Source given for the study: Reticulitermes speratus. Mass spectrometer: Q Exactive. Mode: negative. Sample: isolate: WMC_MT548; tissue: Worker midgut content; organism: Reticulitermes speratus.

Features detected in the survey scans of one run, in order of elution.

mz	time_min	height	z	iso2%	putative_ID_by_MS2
584.524	35.53	6.7e4	-	-
741.537	35.53	6.4e4	-	-
281.248	35.53	6.1e4	-	-
396.990	35.53	6.1e4	-	-
962.475	35.53	5.6e4	-	-
446.987	35.53	5.0e4	-	-
842.462	35.57	1.7e5	1	-
904.512	35.57	1.2e5	1	-
892.467	35.57	9.2e4	-	-
956.454	35.57	8.8e4	-	-
1001.452	35.57	6.8e4	-	-
983.448	35.57	4.8e4	-	-
894.485	35.60	2.8e5	1	-
878.511	35.60	1.5e5	1	-
800.496	35.60	1.1e5	-	-
816.469	35.60	9.9e4	-	-
596.523	35.60	5.3e4	-	-
581.525	35.64	1.1e5	-	-
704.522	35.64	7.0e4	-	-
766.537	35.72	4.2e5	1	-
626.535	35.72	2.3e5	1	13
616.506	35.72	6.2e4	1	-
834.525	35.72	4.9e4	-	-
849.584	35.76	9.1e5	1	13
818.590	35.76	5.8e5	-	-
917.572	35.76	8.5e4	1	-
685.564	35.76	7.9e4	1	-
489.282	35.76	7.8e4	-	-
786.527	35.76	7.2e4	1	-
726.542	35.76	6.6e4	-	-
933.543	35.76	6.1e4	-	-
902.552	35.76	4.9e4	-	-
801.611	35.79	9.0e5	1	13
869.598	35.79	1.2e5	1	-
885.571	35.79	1.1e5	1	51
608.524	35.86	1.0e5	1	-
814.499	35.86	6.0e4	1	-
730.538	35.89	6.5e5	1	10	PE 35:1, C40H78NO8P [M-H]-
798.525	35.89	6.1e4	1	-
303.913	35.89	4.8e4	-	-
